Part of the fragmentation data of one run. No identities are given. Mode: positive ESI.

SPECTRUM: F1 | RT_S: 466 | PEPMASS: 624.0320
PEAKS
331.9563,2
351.9589,2
393.9723,4
413.9785,2
415.9720,3
455.9880,3
475.9923,5
477.9887,6
540.0056,14
558.0146,6
622.0294,100
624.0341,3

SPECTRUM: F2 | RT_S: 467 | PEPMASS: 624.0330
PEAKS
289.9439,2
331.9539,2
393.9697,4
413.9754,3
415.9702,3
455.9852,5
475.9931,3
477.9896,7
540.0049,15
541.0055,2
558.0157,7
622.0291,100
624.0306,3

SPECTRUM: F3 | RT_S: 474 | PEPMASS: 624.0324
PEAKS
331.9552,2
351.9590,2
393.9699,4
413.9753,3
455.9850,3
475.9943,4
477.9915,7
540.0063,15
558.0172,5
622.0291,100
624.0346,3

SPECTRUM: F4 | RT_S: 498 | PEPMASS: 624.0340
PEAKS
393.9688,4
413.9764,2
415.9712,2
455.9866,3
475.9927,4
477.9868,6
540.0057,16
558.0152,4
622.0286,100
624.0325,3

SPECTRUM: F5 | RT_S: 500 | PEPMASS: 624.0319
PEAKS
331.9533,2
393.9714,3
413.9755,2
415.9720,2
455.9872,3
475.9925,4
477.9889,4
540.0049,13
541.0085,2
558.0176,5
622.0296,100
624.0334,3

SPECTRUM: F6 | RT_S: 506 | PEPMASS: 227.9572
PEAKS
96.9625,17
97.9709,14
100.9316,30
105.9336,14
113.9625,21
116.9710,20
118.9422,25
123.9438,14
128.9369,24
128.9666,14
132.9033,11
133.0982,12
133.9319,11
140.9575,12
141.9608,35
143.9324,11
144.9166,11
145.9293,100
147.8409,11
149.0737,15
153.9588,19
163.9400,22
164.8985,19
165.0364,11
180.9140,13
185.0440,12
186.9986,11
224.9008,13

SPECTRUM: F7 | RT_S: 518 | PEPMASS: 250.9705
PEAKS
87.1175,8
97.9902,7
113.9032,8
113.9637,7
114.9627,7
115.9597,100
116.9600,8
117.9653,7
123.1154,7
133.9703,36
144.9119,8
146.9120,7
149.9074,9
152.9196,7
156.9910,7
162.9365,8
169.9138,8
179.0873,7
186.9254,7
188.9637,8
194.9341,7
203.9327,8
206.8845,7
206.9307,7
223.8380,7
227.0105,11
230.0213,8
230.9054,8

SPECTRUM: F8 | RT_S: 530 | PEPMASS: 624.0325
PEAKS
393.9699,3
455.9873,3
475.9930,3
477.9893,5
540.0045,12
558.0157,4
622.0292,100

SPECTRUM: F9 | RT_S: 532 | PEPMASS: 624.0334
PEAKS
393.9694,3
413.9748,2
415.9704,2
455.9868,3
475.9942,3
477.9882,5
540.0055,14
558.0149,5
622.0292,100
624.0328,3

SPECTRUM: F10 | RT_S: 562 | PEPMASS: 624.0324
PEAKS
393.9699,3
415.9728,3
455.9862,3
475.9942,3
477.9885,5
540.0044,13
541.0063,2
558.0164,5
622.0292,100

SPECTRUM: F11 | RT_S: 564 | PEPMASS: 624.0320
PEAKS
331.9523,3
393.9709,3
413.9762,2
415.9716,3
455.9861,3
475.9925,3
477.9896,5
540.0052,14
558.0163,5
622.0289,100
624.0305,3

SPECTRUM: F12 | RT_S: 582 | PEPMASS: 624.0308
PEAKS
331.9537,2
351.9596,2
393.9693,4
413.9763,3
415.9717,3
455.9856,3
475.9925,4
477.9882,6
540.0052,14
558.0149,6
622.0294,100
624.0331,2

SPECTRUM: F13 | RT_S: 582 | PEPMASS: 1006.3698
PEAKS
120.0817,92
121.0842,32
129.1025,100
159.0791,21
173.1287,29
187.0706,26
187.1454,22
197.1268,23
215.1406,44
216.0979,61
240.1305,24
242.1499,32
243.1038,24
259.1081,53
277.1172,29
287.1003,26
356.1482,26
477.2461,37
630.4182,46
716.4410,32
716.9427,24
772.9744,31
823.5031,37
824.0088,32
824.5064,23
840.3859,27
841.3991,21
889.5263,22

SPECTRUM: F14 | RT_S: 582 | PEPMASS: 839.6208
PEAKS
110.0713,57
120.0825,78
121.0826,19
129.1014,100
130.1017,28
136.0768,53
143.1196,19
159.0921,25
173.1294,24
181.0642,23
183.1495,21
185.0916,21
185.1611,42
186.1222,22
201.1220,27
212.0996,37
213.0870,18
216.0993,25
221.1336,27
231.0954,18
232.1184,19
240.1384,26
258.1414,23
259.1054,20
298.1570,21
356.1430,20
547.8380,19
773.4797,21

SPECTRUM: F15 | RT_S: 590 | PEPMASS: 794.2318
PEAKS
110.0712,62
120.0804,47
129.1025,100
130.0670,28
136.0753,78
153.1063,24
159.0906,50
171.1093,27
183.1118,24
185.0955,26
186.1243,26
187.1465,29
201.1233,50
213.0899,37
226.0836,25
229.0982,28
229.1242,25
240.1336,30
244.1299,35
266.1505,30
299.1409,26
400.1935,25
449.2477,27
507.2576,31
549.2668,26
556.8209,25
593.3247,28
731.9277,27

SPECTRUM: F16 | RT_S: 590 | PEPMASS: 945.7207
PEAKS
110.0695,28
120.0812,100
129.1033,73
136.0770,46
159.0822,26
173.1259,31
185.0881,22
185.1306,31
187.1471,31
197.1350,23
203.1093,25
204.0851,32
213.0889,30
216.0945,30
240.1433,22
242.1526,32
259.1089,26
277.1158,33
292.0956,22
316.1278,22
346.1337,23
366.1409,25
404.1813,22
425.2137,23
459.2044,24
651.7977,27
726.4137,22
823.9984,22

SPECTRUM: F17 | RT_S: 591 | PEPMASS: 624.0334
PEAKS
331.9544,3
393.9702,5
413.9756,2
455.9857,3
475.9925,4
477.9892,7
540.0049,15
541.0070,2
558.0157,5
622.0287,100
624.0325,2

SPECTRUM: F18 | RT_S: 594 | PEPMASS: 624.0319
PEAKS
331.9542,2
393.9700,4
413.9756,3
415.9700,3
455.9865,3
475.9916,4
477.9893,7
540.0050,17
541.0063,2
558.0154,6
622.0289,100
624.0340,3

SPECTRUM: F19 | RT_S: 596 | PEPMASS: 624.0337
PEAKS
331.9547,2
351.9611,2
393.9709,5
413.9770,3
415.9724,4
455.9867,4
475.9936,5
477.9883,7
540.0060,16
541.0106,3
558.0162,5
622.0292,100
624.0330,3

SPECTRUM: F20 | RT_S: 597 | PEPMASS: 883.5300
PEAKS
102.0554,43
120.0795,100
129.1004,68
130.0632,25
132.0843,26
136.0736,30
141.0651,26
143.1212,37
145.0603,26
159.0926,46
167.0766,25
170.0614,25
171.1128,27
181.0630,39
187.0743,40
228.1361,30
259.1020,33
262.1415,26
316.1186,34
326.1700,26
372.1812,27
417.2057,33
665.3858,26
712.3148,27
716.9543,33
717.4767,26
773.4665,27
880.9642,29

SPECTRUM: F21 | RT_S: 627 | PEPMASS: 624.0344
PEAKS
331.9552,3
393.9702,4
413.9782,3
455.9877,3
475.9941,4
477.9894,6
540.0063,16
558.0156,6
622.0288,100
624.0314,3

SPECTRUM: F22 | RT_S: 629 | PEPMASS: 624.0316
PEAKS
289.9414,2
331.9540,3
351.9594,2
393.9682,4
413.9784,3
415.9723,3
455.9839,4
475.9927,4
477.9896,7
540.0053,17
541.0034,3
558.0162,6
622.0286,100
624.0381,4

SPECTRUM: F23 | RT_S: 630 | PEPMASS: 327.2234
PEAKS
111.1117,5
114.0963,5
117.0689,5
121.0246,5
126.9652,7
149.0152,9
162.9082,6
163.1389,5
173.9844,5
175.0084,6
180.0590,7
202.9116,6
203.1864,6
210.8780,11
219.1217,6
220.8887,6
222.8655,5
228.8914,5
235.9001,5
239.8728,10
243.8854,7
246.9870,6
259.1731,6
261.8901,6
285.1804,5
325.2057,16
325.2682,5
327.2242,100

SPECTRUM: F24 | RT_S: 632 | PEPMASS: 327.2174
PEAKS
97.1035,11
125.0886,7
138.1375,8
143.0847,8
149.0187,9
150.0240,12
152.9770,8
159.1198,9
183.0746,8
191.0094,8
196.9662,10
199.9988,9
201.0158,7
207.1606,8
212.9885,8
215.8892,22
217.8822,8
220.8606,13
222.8650,10
233.8833,8
235.8969,8
237.1799,7
245.8817,12
256.8829,7
263.8782,9
269.1871,7
311.3097,9
327.2194,100

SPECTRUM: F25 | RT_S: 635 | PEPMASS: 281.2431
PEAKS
95.0889,7
105.0658,8
109.0999,11
120.0756,5
121.0289,19
121.0972,7
131.0836,6
133.0956,5
134.8632,5
136.1196,5
149.0208,100
149.1348,5
150.0253,12
150.0577,5
153.1250,7
163.1447,5
168.1460,5
177.1242,5
189.1576,5
191.1786,5
193.1010,5
198.0853,5
207.8892,6
223.1155,5
229.1624,5
235.8667,6
237.0619,5
238.8701,5

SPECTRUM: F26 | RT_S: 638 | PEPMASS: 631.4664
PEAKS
211.1491,2
260.9248,2
269.1277,2
274.0874,2
301.1375,3
325.0913,2
327.2291,100
328.2314,21
329.2314,10
330.2564,2
337.2267,3
351.2523,3
355.2610,2
446.1984,2
453.0179,2

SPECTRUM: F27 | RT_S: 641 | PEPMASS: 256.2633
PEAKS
98.9633,19
99.9359,12
100.9589,21
115.9636,22
119.9511,12
132.9881,11
134.9737,13
135.1192,11
142.9817,12
165.0032,11
169.0259,12
170.9983,14
172.0869,11
172.9951,11
173.1128,11
176.9850,11
183.1157,11
187.1454,12
191.1339,11
192.9298,12
199.0291,12
200.9323,11
200.9994,11
201.0225,12
207.8776,11
215.8891,17
254.1584,12
256.2628,100

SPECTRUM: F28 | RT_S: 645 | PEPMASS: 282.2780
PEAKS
98.0137,56
105.0673,76
109.1000,58
111.0774,66
115.9637,50
121.0638,51
121.0993,51
126.9680,49
133.1084,93
139.1114,76
143.0842,71
145.0990,58
149.0211,91
149.1362,61
150.0276,65
153.0656,64
163.1446,73
171.0779,81
173.0944,66
183.1182,65
185.1313,94
201.1299,100
210.8807,66
215.1413,61
225.1989,60
230.8870,53
241.1650,53
243.1750,61

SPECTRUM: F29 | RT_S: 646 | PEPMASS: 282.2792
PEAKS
107.0845,65
109.1037,75
119.0887,59
133.1024,54
134.0946,69
135.1138,62
145.0649,44
145.0864,54
149.0244,62
150.0247,64
157.1022,41
159.1145,81
164.1523,40
173.1326,51
183.1193,45
187.1129,53
192.8708,82
198.1114,42
210.8840,100
215.1444,54
215.1886,38
228.8928,45
233.9034,46
240.1510,59
241.1605,39
247.2318,53
265.2027,42
268.1891,49

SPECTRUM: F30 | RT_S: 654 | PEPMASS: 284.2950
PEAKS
107.0849,23
109.1000,24
121.1001,29
123.1158,17
133.1045,17
134.0970,32
135.1160,16
143.0864,19
149.0906,17
158.1115,15
159.1152,37
161.1355,29
171.1155,24
173.1358,18
175.1059,17
175.1507,17
199.1474,16
211.1519,38
213.1697,16
215.8948,15
217.1712,15
220.8642,20
229.1597,21
231.1766,15
259.2060,24
269.2239,20
282.2231,21
284.2933,100

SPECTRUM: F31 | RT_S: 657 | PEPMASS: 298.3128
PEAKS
76.9262,12
95.0616,11
101.0586,11
102.0931,22
103.0688,12
107.0879,10
109.1043,11
119.0546,12
120.0805,11
121.0979,11
125.0960,12
145.1045,11
149.0846,11
159.0788,10
161.1362,11
167.1446,12
201.1272,12
209.0474,13
210.8879,14
213.8627,12
219.2097,17
235.9057,17
257.2417,10
257.2729,11
275.2787,11
276.2624,13
280.3024,11
298.3122,100

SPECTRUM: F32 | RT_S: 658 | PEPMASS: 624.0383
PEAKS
331.9575,2
351.9639,2
393.9739,4
413.9819,3
415.9737,2
455.9894,3
475.9989,4
477.9921,7
540.0110,14
541.0143,3
558.0214,5
622.0352,100
624.0400,3

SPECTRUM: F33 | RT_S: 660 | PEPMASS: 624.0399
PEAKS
331.9588,2
393.9762,3
413.9831,3
415.9775,3
455.9910,3
475.9957,4
477.9950,5
540.0129,15
558.0223,6
622.0363,100
624.0386,3

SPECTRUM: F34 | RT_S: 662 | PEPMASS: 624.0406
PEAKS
393.9767,3
455.9948,3
476.0000,3
477.9953,5
540.0114,13
558.0215,4
622.0379,100
624.0400,2

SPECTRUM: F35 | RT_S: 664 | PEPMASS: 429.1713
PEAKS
128.9616,60
130.9853,66
145.0627,57
159.0425,64
171.0064,59
173.1158,57
175.1091,67
178.9812,58
191.0107,57
203.0347,100
205.1247,70
210.0189,69
213.1416,58
233.0588,65
239.1551,91
242.9046,66
257.2690,77
299.2087,57
309.2805,66
315.1918,64
324.3315,58
354.0006,80
368.8168,71
403.2786,65
412.1729,62
416.1530,70
426.3691,66
427.2982,69

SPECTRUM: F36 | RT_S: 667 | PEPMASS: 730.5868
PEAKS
97.0698,14
126.1406,17
155.0150,14
184.0779,62
195.1801,12
245.0890,12
259.7152,17
301.1500,13
304.8414,11
308.3114,11
313.2946,11
339.2959,100
340.3016,37
341.3067,15
392.2990,21
393.3035,18
397.0424,11
419.2681,12
437.2017,13
444.9582,11
447.3514,11
466.3394,14
527.2549,11
532.5352,16
590.5670,12
591.5944,15
598.4720,12
656.2963,14

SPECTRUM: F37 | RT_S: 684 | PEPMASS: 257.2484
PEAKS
115.9634,100
116.9649,14
117.9597,38
139.9659,13
151.9981,14
156.8965,14
171.8444,14
174.8638,17
183.1241,14
185.1011,16
185.8795,24
192.8711,59
194.8708,22
195.8818,20
202.8691,32
203.8845,17
204.8654,17
210.8851,47
211.8857,16
212.8785,18
215.8850,20
228.8987,41
230.8763,18
232.8712,20
233.9028,23
234.9075,14
235.8952,54
252.9187,23

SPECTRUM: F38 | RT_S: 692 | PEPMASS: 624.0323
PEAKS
329.9583,2
331.9530,2
393.9683,4
413.9720,4
415.9688,2
455.9848,3
475.9952,4
477.9895,5
540.0049,15
541.0062,2
558.0153,4
622.0294,100
624.0328,3

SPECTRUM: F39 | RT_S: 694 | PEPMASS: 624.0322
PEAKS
289.9456,2
331.9544,2
351.9629,2
393.9688,5
415.9740,3
455.9857,4
475.9934,4
477.9896,7
540.0059,16
541.0102,2
558.0166,5
622.0288,100
624.0308,4

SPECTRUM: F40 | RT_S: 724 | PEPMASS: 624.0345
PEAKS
351.9593,2
393.9702,4
413.9782,3
415.9728,2
455.9879,3
475.9939,4
477.9890,7
540.0046,16
541.0092,2
558.0162,5
622.0298,100
624.0327,3

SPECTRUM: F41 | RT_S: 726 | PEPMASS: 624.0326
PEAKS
393.9693,3
455.9876,3
475.9939,4
477.9890,6
540.0049,13
558.0172,5
622.0293,100

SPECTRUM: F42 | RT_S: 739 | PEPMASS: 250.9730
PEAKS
48.9371,7
99.9833,7
113.9655,8
115.9601,100
118.9278,9
122.9587,8
128.9097,7
131.8603,6
133.9672,25
136.0032,7
137.0973,8
151.8899,7
157.1079,7
157.9686,9
162.8830,8
163.0226,7
169.0775,8
169.9134,8
175.9250,7
177.0447,7
179.8753,7
186.9319,14
203.8817,7
206.9900,13
209.9691,9
214.9292,7
226.9510,8
229.0723,7

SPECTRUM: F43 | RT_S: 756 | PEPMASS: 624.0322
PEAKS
393.9702,4
413.9774,3
415.9708,2
455.9864,3
475.9935,4
477.9891,7
540.0048,14
558.0164,5
622.0290,100
624.0321,3

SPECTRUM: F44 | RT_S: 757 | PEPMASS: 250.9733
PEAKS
99.0120,8
105.0714,6
111.9723,13
113.9647,14
115.9596,100
116.9630,8
119.9532,7
129.9772,6
133.9701,20
139.8880,6
160.9834,6
163.9170,6
168.9209,6
174.9024,8
177.9213,7
178.9090,7
182.9380,8
183.9127,6
186.9388,6
188.9471,6
194.9644,6
201.8660,10
202.9378,6
207.8776,9
207.9148,6
224.9276,7
233.1093,6
241.8760,6

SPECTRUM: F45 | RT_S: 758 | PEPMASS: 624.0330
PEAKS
289.9427,3
331.9536,2
393.9704,4
413.9761,2
415.9723,2
455.9872,3
475.9931,3
477.9879,5
540.0049,13
558.0160,5
622.0286,100
624.0333,3

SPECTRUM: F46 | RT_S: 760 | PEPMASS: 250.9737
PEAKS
90.8979,5
99.9845,6
113.9639,9
114.9684,6
115.9591,100
116.9599,6
117.9620,6
128.8714,6
133.9717,37
141.9670,6
150.9288,6
152.9526,11
156.9885,8
160.1070,6
160.9179,6
166.9194,6
167.0342,5
167.8650,7
172.8619,5
178.9198,10
184.9818,5
186.9905,6
201.8661,6
204.1346,8
204.8623,5
208.9998,6
218.9079,6
230.8328,5

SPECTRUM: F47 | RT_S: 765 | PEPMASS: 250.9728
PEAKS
99.9849,7
108.0528,7
115.9588,100
115.9861,10
117.9607,8
132.0979,8
133.0638,7
133.9689,46
143.9681,8
144.8663,8
145.0602,8
149.9389,11
152.9501,9
156.9884,10
158.0437,8
167.9158,7
169.9126,10
171.9431,10
174.8984,9
175.0746,7
180.8926,9
183.9127,11
188.9007,8
191.9232,11
207.9321,8
213.0422,8
224.9257,17
230.1236,9

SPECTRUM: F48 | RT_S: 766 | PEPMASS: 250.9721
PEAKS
91.0534,7
113.9614,12
115.9595,100
117.9637,6
129.8685,5
133.9687,18
141.0660,6
147.9231,5
150.9312,6
152.9418,5
155.9764,7
156.9660,7
157.9837,7
158.9145,8
158.9321,6
162.9846,7
163.0252,6
164.0369,6
165.9416,6
181.0156,7
191.0267,8
199.1078,6
201.8604,6
210.2141,8
225.8677,6
226.9474,5
234.9552,5
239.0772,6

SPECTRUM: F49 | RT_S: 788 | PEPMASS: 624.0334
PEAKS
331.9534,2
393.9695,4
413.9753,3
415.9709,2
455.9843,3
475.9919,4
477.9888,6
540.0051,14
558.0163,4
622.0297,100
624.0351,3

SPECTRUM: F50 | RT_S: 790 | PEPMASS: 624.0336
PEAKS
393.9706,3
413.9771,3
415.9700,3
455.9871,3
475.9926,3
477.9865,6
540.0051,14
558.0153,4
622.0287,100
624.0324,3

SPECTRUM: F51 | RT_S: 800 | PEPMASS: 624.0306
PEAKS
331.9530,2
393.9714,3
413.9759,2
455.9876,3
475.9922,3
477.9887,6
540.0053,14
558.0165,5
622.0286,100
624.0331,2

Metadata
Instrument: maXis
Method: aqueous extract, maXis
Run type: blank
Data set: Human dataset
